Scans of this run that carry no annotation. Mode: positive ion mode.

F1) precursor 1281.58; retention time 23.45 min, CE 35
m/z|intensité %
825.35|63.2
1164.74|100.0

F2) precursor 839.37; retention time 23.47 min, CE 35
m/z|intensité %
305.12|13.0
413.76|14.0
470.26|8.8
490.13|10.9
491.75|18.4
503.13|21.2
514.43|10.9
520.25|23.3
522.13|43.0
559.29|10.4
627.14|25.9
631.04|17.1
635.17|16.8
640.49|11.5
645.03|11.9
650.49|14.5
658.38|47.1
659.24|46.7
670.22|14.0
676.27|11.4
677.16|45.1
708.66|18.1
718.16|13.5
719.91|11.5
762.81|10.9
774.31|17.1
777.21|40.6
788.95|26.3
793.17|9.0
806.58|100.0
807.37|9.2
807.98|31.1
810.92|13.7
812.65|15.6
813.74|72.6
821.14|83.8

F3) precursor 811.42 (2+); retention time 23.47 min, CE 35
m/z|intensité %
308.23|3.8
665.84|17.5
666.52|26.0
671.13|3.5
679.81|51.3
680.47|63.6
722.63|25.5
723.42|5.1
727.98|7.6
736.29|71.5
737.02|100.0
787.89|10.1
788.53|16.9
793.38|14.6
794.53|3.3
994.40|6.2
995.42|3.4
1065.43|14.5
1066.40|8.2
1067.43|3.1
1164.47|29.0
1165.48|22.3
1166.49|6.5
1221.53|13.4
1222.50|11.5
1223.53|5.8

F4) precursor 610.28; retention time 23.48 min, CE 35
m/z|intensité %
174.12|3.2
195.10|19.5
236.12|9.2
365.25|11.1
366.32|5.1
368.14|10.4
397.18|99.1
398.20|22.0
436.14|12.7
448.21|100.0
449.24|23.9
577.21|24.6
578.26|11.9
592.28|3.5

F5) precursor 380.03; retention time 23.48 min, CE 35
m/z|intensité %
309.98|8.1
311.00|27.3
311.96|100.0

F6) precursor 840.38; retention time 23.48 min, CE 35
m/z|intensité %
289.21|25.5
333.29|47.7
347.28|25.0
406.20|18.1
438.43|11.5
486.14|9.5
503.05|16.0
522.51|10.2
573.37|9.5
581.38|8.5
609.17|7.1
613.79|14.0
626.42|11.2
654.75|21.9
677.23|10.5
678.11|28.4
687.36|12.0
694.76|47.0
698.83|7.7
726.99|7.5
741.55|12.0
742.58|9.6
765.45|100.0
766.75|50.1
777.58|7.0
782.69|21.1
784.82|13.5
785.93|32.2
792.08|29.6
801.40|8.0
804.07|69.5
807.16|21.1
808.60|13.0
817.08|24.5
818.43|7.1
822.34|38.0

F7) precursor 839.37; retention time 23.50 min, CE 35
m/z|intensité %
259.32|22.1
297.09|32.1
312.24|19.3
320.21|26.9
393.43|22.7
411.53|29.9
421.07|18.5
424.03|14.9
428.31|13.8
444.73|46.7
447.30|15.5
449.48|32.8
462.26|14.6
467.39|22.0
522.20|31.7
527.37|13.8
538.21|13.1
617.31|15.3
645.17|17.9
654.94|26.8
658.95|100.0
661.10|22.8
695.11|30.4
708.52|17.9
727.06|41.2
745.15|22.6
765.96|21.0
785.08|16.3
788.97|94.1
794.81|15.2
806.46|40.2
807.36|16.7
810.45|15.6
820.74|98.3
821.44|39.6
822.91|26.9

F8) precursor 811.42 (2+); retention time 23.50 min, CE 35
m/z|intensité %
308.26|4.0
439.32|3.1
666.09|36.6
666.98|4.6
671.53|4.0
680.03|100.0
681.02|17.8
722.29|13.2
723.03|13.1
727.63|8.7
728.49|5.8
736.29|91.0
736.97|87.2
788.09|28.0
788.89|4.5
792.73|3.4
793.50|12.3
994.39|7.5
995.46|5.2
1065.49|15.8
1066.40|10.1
1164.45|27.5
1165.46|19.5
1166.51|5.8
1221.46|16.4
1222.56|11.7
1223.49|4.1

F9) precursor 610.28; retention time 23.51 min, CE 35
m/z|intensité %
195.11|17.7
236.20|8.5
365.18|12.7
366.22|5.2
368.21|11.3
397.24|100.0
398.23|25.5
436.10|12.7
448.21|99.3
449.28|24.3
577.19|20.5
578.27|10.2
592.17|3.5

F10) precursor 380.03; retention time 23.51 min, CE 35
m/z|intensité %
309.99|8.7
311.15|41.5
311.99|100.0

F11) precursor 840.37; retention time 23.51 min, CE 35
m/z|intensité %
333.30|42.6
338.24|12.8
347.06|37.1
500.33|17.1
505.19|13.6
556.56|15.7
618.42|12.1
619.31|13.6
627.34|36.5
630.19|29.3
639.29|17.7
644.22|23.4
655.13|16.3
656.28|48.2
660.28|29.0
663.28|16.4
664.14|27.7
677.04|13.5
678.21|22.7
695.21|12.8
722.33|14.9
727.88|13.0
744.94|20.8
745.70|16.3
750.30|12.8
752.48|39.4
786.06|15.1
790.26|24.0
804.25|57.4
806.42|14.9
808.20|50.3
810.86|38.4
813.50|35.8
817.03|52.2
821.14|24.9
822.28|100.0

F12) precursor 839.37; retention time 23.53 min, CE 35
m/z|intensité %
285.46|13.5
287.44|18.4
334.90|16.1
449.24|44.7
457.43|23.1
466.97|23.1
485.43|15.2
492.05|32.1
500.41|14.5
520.29|26.4
570.48|20.7
584.47|27.9
585.25|32.7
597.44|15.2
608.57|29.7
609.35|15.2
627.13|27.9
645.24|14.5
659.09|68.4
660.25|56.9
663.22|81.0
670.11|62.0
676.94|75.5
684.15|33.1
699.38|24.9
707.69|24.2
727.07|15.2
744.81|17.7
765.21|23.1
777.05|38.4
789.36|55.0
790.75|16.1
803.19|41.5
807.39|38.9
820.85|100.0
821.47|50.4

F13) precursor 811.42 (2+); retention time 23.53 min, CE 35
m/z|intensité %
308.20|3.2
665.79|10.9
666.49|17.3
680.06|64.9
680.99|12.2
722.64|22.3
727.75|8.1
736.59|100.0
737.48|20.3
788.04|13.9
788.86|4.0
793.12|7.8
994.42|5.7
995.51|3.4
1065.46|8.8
1066.45|4.6
1164.48|19.2
1165.47|14.2
1166.54|4.6
1221.42|9.8
1222.47|8.0

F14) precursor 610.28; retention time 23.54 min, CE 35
m/z|intensité %
192.18|3.0
195.09|15.7
224.20|3.2
236.13|9.0
365.20|12.9
366.19|4.7
368.14|12.5
397.22|96.5
398.20|24.3
434.26|3.1
436.15|13.8
448.17|100.0
449.17|27.1
577.24|19.5
578.27|8.3
592.21|3.3

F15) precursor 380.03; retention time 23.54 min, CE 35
m/z|intensité %
309.98|8.2
311.01|30.9
311.98|100.0

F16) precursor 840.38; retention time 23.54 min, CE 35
m/z|intensité %
290.29|10.2
347.55|17.2
369.27|27.2
370.24|9.7
376.22|32.2
386.13|22.2
387.19|22.8
408.52|15.9
430.41|8.3
469.38|16.5
474.32|10.2
525.44|32.3
540.76|10.9
607.36|26.0
615.32|27.2
630.99|9.0
642.46|53.1
654.49|20.4
657.49|25.0
671.25|23.4
678.27|17.7
680.22|8.9
683.24|14.0
694.26|15.4
708.40|8.3
709.49|43.7
725.59|32.1
765.85|24.2
778.24|19.6
790.24|31.2
791.87|10.8
804.13|13.3
808.31|100.0
817.39|46.9
819.02|40.4
822.08|29.1

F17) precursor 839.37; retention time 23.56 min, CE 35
m/z|intensité %
294.33|17.8
445.12|28.6
456.15|23.6
467.36|18.3
522.05|15.4
561.40|19.8
570.62|27.2
610.41|16.3
616.93|18.3
619.16|25.3
627.08|16.4
645.02|64.3
653.79|46.9
659.11|27.8
662.82|39.6
663.45|50.8
675.10|27.3
681.54|16.1
686.27|19.8
693.15|23.5
699.36|25.0
701.74|49.1
708.23|26.5
709.21|34.6
727.05|57.8
748.78|22.0
751.17|40.4
758.75|21.3
775.19|53.2
789.40|16.1
791.20|16.8
803.08|44.0
806.07|18.3
807.50|14.2
820.48|100.0
822.11|66.7

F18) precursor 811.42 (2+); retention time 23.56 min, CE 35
m/z|intensité %
665.76|15.2
666.50|13.2
680.03|74.8
680.91|14.0
722.29|8.0
723.02|11.6
727.59|6.2
736.57|100.0
737.46|15.1
788.06|15.9
793.09|9.6
794.05|4.2
994.34|4.6
995.42|3.2
1065.42|9.1
1066.38|6.1
1164.44|20.5
1165.46|15.6
1166.60|4.1
1221.51|12.8
1222.47|8.2

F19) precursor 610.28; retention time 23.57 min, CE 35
m/z|intensité %
174.17|3.5
195.17|16.7
236.13|8.8
365.21|14.4
366.22|5.0
368.10|10.0
397.18|94.0
398.23|23.3
434.22|3.4
436.11|13.6
437.16|3.7
448.15|100.0
449.14|22.8
577.21|19.8
578.32|9.5

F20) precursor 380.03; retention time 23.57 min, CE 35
m/z|intensité %
310.15|13.5
311.16|45.6
311.99|100.0

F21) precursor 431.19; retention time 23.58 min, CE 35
m/z|intensité %
145.98|4.8
183.22|5.9
184.20|11.4
185.18|6.9
197.37|5.4
228.04|7.0
231.23|4.1
234.80|3.3
247.29|9.8
248.25|3.1
251.54|3.4
269.12|5.4
274.23|3.9
277.81|3.1
290.96|6.1
292.30|3.6
292.95|3.8
306.81|7.7
309.00|5.2
330.68|4.4
332.42|9.0
341.13|19.6
344.39|3.6
351.10|8.3
359.04|7.3
368.39|9.4
377.16|11.9
384.19|5.1
386.06|13.1
387.04|21.2
395.00|13.2
398.88|3.6
408.03|5.4
412.01|10.1
413.01|100.0
414.01|5.0

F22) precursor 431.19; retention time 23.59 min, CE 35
m/z|intensité %
149.28|16.7
188.29|10.4
189.09|10.7
197.48|8.9
202.20|8.5
207.37|9.8
247.90|10.8
249.34|15.8
251.27|27.4
263.11|11.1
265.96|18.3
269.00|12.9
274.32|12.4
285.12|9.8
287.22|13.3
291.05|17.1
298.46|15.8
311.16|12.3
315.16|15.0
340.94|18.3
342.05|8.8
343.20|11.1
351.42|11.7
359.18|32.4
371.35|8.6
372.29|8.2
377.16|28.6
383.39|25.6
384.94|28.9
386.05|10.7
387.10|15.7
395.11|12.9
399.04|12.9
413.09|100.0
414.50|11.7
421.19|14.2

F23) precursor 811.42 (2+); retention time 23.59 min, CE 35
m/z|intensité %
308.18|3.6
666.08|22.2
680.03|65.2
680.91|13.4
722.31|7.9
723.04|12.0
727.55|5.9
736.57|100.0
737.55|16.3
788.11|16.9
793.15|8.4
794.04|3.3
994.43|4.9
995.42|3.0
1065.40|11.1
1066.43|6.6
1164.43|18.6
1165.46|13.3
1166.45|5.9
1221.48|10.2
1222.49|9.3

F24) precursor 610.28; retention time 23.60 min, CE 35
m/z|intensité %
195.11|18.1
236.12|9.7
365.23|15.7
366.26|5.3
368.12|12.2
397.24|96.9
398.22|27.8
436.16|13.5
448.16|100.0
449.31|22.9
577.21|20.9
578.22|9.2

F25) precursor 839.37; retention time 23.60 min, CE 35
m/z|intensité %
305.26|20.1
375.01|37.5
397.22|36.9
429.24|13.0
449.38|18.8
454.21|11.7
484.74|15.2
486.90|30.4
494.06|17.7
525.47|9.2
535.24|10.6
554.13|17.0
591.10|21.6
610.27|19.4
651.16|30.4
655.20|15.3
659.30|8.9
663.07|32.9
673.71|14.6
677.08|54.0
679.13|31.6
679.81|18.3
695.30|33.4
717.26|10.0
726.97|10.0
744.99|42.6
746.89|15.8
777.85|100.0
787.85|9.4
791.05|23.5
792.91|25.0
802.08|20.5
807.08|48.5
811.24|9.4
820.78|49.1
821.49|32.0

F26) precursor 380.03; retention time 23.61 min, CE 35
m/z|intensité %
309.97|7.0
311.12|30.2
311.95|100.0

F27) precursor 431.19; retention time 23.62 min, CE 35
m/z|intensité %
161.16|10.2
163.17|9.1
173.11|9.7
197.04|5.5
215.17|4.9
227.22|7.5
259.32|6.9
261.11|6.8
266.87|6.2
270.30|8.1
279.19|12.6
279.97|7.1
291.12|9.4
292.26|4.6
293.11|8.8
297.30|18.1
301.23|7.1
313.23|18.1
314.60|3.9
315.45|3.9
330.93|6.5
332.35|4.3
333.36|34.0
334.47|23.9
335.14|19.2
341.01|35.5
357.32|24.0
358.20|5.2
359.23|30.5
377.22|5.5
381.35|28.5
386.41|6.8
395.09|36.2
403.34|4.9
412.35|13.3
413.12|100.0

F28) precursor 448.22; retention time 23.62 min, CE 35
m/z|intensité %
136.06|5.2
142.23|5.7
145.23|6.3
157.00|3.7
173.29|5.4
193.25|3.3
195.08|100.0
198.04|3.7
200.21|8.3
200.81|6.9
233.24|15.9
236.36|19.3
251.01|25.4
251.79|9.8
253.81|5.9
261.02|4.4
268.95|31.3
273.06|3.2
277.34|9.7
291.26|5.6
295.41|3.8
379.73|6.1
394.64|3.9
402.88|3.4
404.15|5.6
411.82|6.0
412.59|15.6
413.29|8.0
417.17|5.0
426.67|15.4
430.18|84.7
433.12|3.2

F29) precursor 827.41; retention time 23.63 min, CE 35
m/z|intensité %
251.49|13.1
347.21|22.3
454.16|16.9
490.93|9.1
524.20|8.4
584.26|24.2
585.28|12.2
586.91|7.7
611.35|11.9
629.10|68.4
633.49|10.8
647.09|8.7
651.45|20.0
663.23|13.3
665.15|11.8
673.09|9.1
679.15|37.7
681.23|19.5
682.21|28.9
695.70|17.5
696.34|57.4
697.16|23.2
723.75|13.3
736.86|10.1
744.22|12.7
752.91|31.4
753.76|18.5
758.24|14.4
777.21|10.1
783.34|28.6
784.86|11.9
794.90|100.0
803.62|9.5
804.46|15.3
808.85|37.0
810.15|88.8

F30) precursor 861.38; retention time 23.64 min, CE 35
m/z|intensité %
343.48|29.5
358.22|10.3
360.82|73.7
373.38|19.1
452.17|11.2
481.47|30.2
489.05|12.7
503.13|8.0
507.20|7.2
559.24|12.8
596.28|22.3
597.26|15.4
625.07|23.2
628.34|18.3
644.01|9.1
647.35|27.9
699.55|32.6
737.10|6.4
747.69|46.4
764.36|20.7
784.51|6.6
811.20|9.5
814.20|15.2
823.68|12.0
825.03|56.4
829.84|100.0
833.01|16.1
842.52|16.7
843.18|79.3

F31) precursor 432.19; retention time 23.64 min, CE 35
m/z|intensité %
149.07|9.0
173.95|17.0
191.25|10.7
210.13|8.6
218.13|14.8
232.86|21.0
246.11|12.1
257.26|16.6
269.22|7.4
269.98|6.7
282.23|9.0
295.25|14.4
308.96|22.3
310.32|33.5
313.49|5.6
330.05|14.4
333.58|7.2
341.96|22.6
343.37|17.3
351.46|6.6
356.86|15.3
358.20|9.8
359.23|25.8
363.18|11.0
386.98|21.7
388.31|11.7
389.17|10.4
390.09|6.8
396.21|11.3
399.54|8.2
403.92|7.5
410.12|14.5
413.24|27.7
414.09|100.0
415.03|20.7
418.45|18.0

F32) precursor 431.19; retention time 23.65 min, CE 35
m/z|intensité %
133.05|4.0
135.46|4.0
194.15|6.1
205.01|7.6
209.04|6.1
220.19|8.3
231.21|9.0
239.99|9.7
241.10|3.3
244.24|15.1
251.06|3.2
261.17|6.5
279.02|6.1
282.16|3.2
296.23|8.7
297.21|10.5
299.07|9.0
305.22|5.8
314.40|5.0
315.49|6.9
316.80|5.0
320.70|3.6
328.96|18.0
332.21|15.8
333.33|33.2
341.12|6.1
354.30|13.0
371.37|4.7
377.10|5.9
383.14|4.3
385.52|9.0
395.06|23.4
403.39|24.5
406.93|9.4
412.87|100.0
413.70|16.9

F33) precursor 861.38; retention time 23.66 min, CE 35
m/z|intensité %
328.23|26.9
361.03|69.9
386.74|11.6
391.29|23.6
447.53|15.8
469.32|6.3
514.05|24.3
545.40|26.9
552.07|15.1
559.01|18.1
589.14|10.2
608.25|13.6
646.47|13.3
655.22|51.3
664.28|19.7
681.15|51.0
699.18|16.9
737.25|72.9
770.60|14.1
816.21|14.9
829.19|76.8
831.16|14.3
832.27|11.7
843.83|100.0

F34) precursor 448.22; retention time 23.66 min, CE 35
m/z|intensité %
144.14|7.3
152.03|16.8
163.38|5.9
172.25|29.1
173.23|12.4
195.11|100.0
227.36|7.7
233.19|15.9
236.34|6.9
249.45|8.6
250.98|49.3
267.39|5.5
268.78|39.0
299.29|20.9
308.10|5.0
314.18|24.8
316.93|8.3
343.12|15.0
355.54|8.6
362.16|19.6
394.05|14.6
404.53|13.3
411.28|4.1
416.31|5.0
419.11|11.4
430.12|47.9
430.90|43.3
432.09|19.6
433.00|7.8
433.91|11.8

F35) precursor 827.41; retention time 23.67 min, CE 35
m/z|intensité %
480.96|7.3
498.10|3.8
579.40|12.4
583.43|4.4
607.34|16.6
629.19|12.7
646.07|6.7
647.56|17.2
657.28|14.3
665.16|5.3
674.42|5.4
681.17|3.9
682.56|4.6
687.00|5.0
696.40|4.4
698.32|5.7
736.37|12.4
739.30|5.3
743.58|10.7
744.38|27.9
752.01|6.5
752.89|47.3
753.78|28.1
760.15|5.7
763.45|7.3
765.52|4.0
768.86|6.9
772.54|9.7
783.46|6.7
786.06|24.1
790.82|22.9
794.61|24.2
803.33|4.8
806.62|18.8
809.12|100.0
810.25|17.0

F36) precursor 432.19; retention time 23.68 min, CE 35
m/z|intensité %
173.18|7.2
201.21|8.0
215.31|7.3
224.46|4.0
237.20|24.5
243.55|3.6
250.79|12.8
257.31|3.6
261.07|11.2
268.97|6.8
287.42|10.2
289.17|3.2
297.91|11.0
332.21|5.0
333.20|22.4
339.07|9.2
347.18|7.6
348.37|6.8
353.14|5.2
359.20|4.0
369.13|10.8
372.12|6.4
373.31|5.2
377.91|16.4
383.05|4.0
385.37|3.2
387.16|24.9
388.51|5.2
395.22|24.4
396.31|8.4
399.19|12.4
402.22|6.1
404.16|11.7
413.01|39.9
414.17|100.0
416.63|6.8

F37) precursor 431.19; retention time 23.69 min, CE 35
m/z|intensité %
174.38|5.0
181.35|5.4
187.40|11.6
230.36|5.4
232.57|19.5
243.35|8.7
247.14|5.5
251.10|7.6
271.11|7.3
295.62|9.4
302.17|19.7
303.57|5.0
311.18|4.0
314.57|12.3
332.15|51.4
333.23|21.2
338.20|7.9
341.27|8.3
347.07|11.4
367.20|10.8
387.14|6.5
389.33|7.9
395.14|14.8
403.13|5.4
404.36|10.1
412.21|20.4
413.12|100.0
414.24|15.8
415.94|11.6

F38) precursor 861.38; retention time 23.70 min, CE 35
m/z|intensité %
296.35|12.8
300.33|17.1
338.39|8.5
339.23|10.2
346.41|17.1
361.26|77.2
387.45|20.4
417.11|33.2
487.27|13.6
502.19|28.1
558.39|39.2
569.69|26.4
582.62|26.3
586.39|18.7
601.34|23.2
610.60|39.4
613.36|37.4
615.41|15.6
640.60|7.6
698.30|21.2
737.45|39.1
770.79|32.3
798.59|9.5
810.50|15.5
813.01|10.2
815.81|34.0
829.20|100.0
834.09|25.8
843.26|35.7
843.96|38.2

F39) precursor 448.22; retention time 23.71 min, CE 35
m/z|intensité %
145.14|7.8
163.12|17.6
175.18|4.1
195.09|97.1
200.80|4.0
202.20|13.2
203.94|16.6
212.78|8.8
214.31|12.2
232.87|27.9
233.49|5.6
236.29|11.8
251.17|100.0
254.27|8.1
268.66|4.4
269.32|12.4
274.15|28.4
285.14|16.2
286.13|6.2
291.17|6.3
301.41|9.9
303.36|5.9
324.45|5.1
344.87|35.8
347.33|15.8
364.22|10.7
369.47|30.2
383.15|10.7
390.34|20.6
403.36|4.0
404.06|4.8
412.38|6.3
413.13|5.9
420.39|9.6
430.33|98.1
434.31|9.0

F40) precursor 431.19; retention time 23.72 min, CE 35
m/z|intensité %
136.38|19.3
174.99|18.9
192.22|32.6
223.79|9.6
249.21|13.4
255.28|12.6
260.36|20.1
263.02|14.8
269.18|8.2
286.63|22.5
291.46|10.4
303.42|16.6
314.38|13.6
332.31|63.8
339.32|7.4
359.09|21.1
367.13|26.1
372.59|33.1
376.96|34.9
385.36|70.0
386.30|23.9
387.17|12.0
391.99|81.5
413.37|100.0

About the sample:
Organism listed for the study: Spinacia oleracea
Instrument: LTQ-FT (Thermo Fisher Scientific)
This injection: tissue: leaf; organism: Spinacia oleracea; cultivar: Kanaji
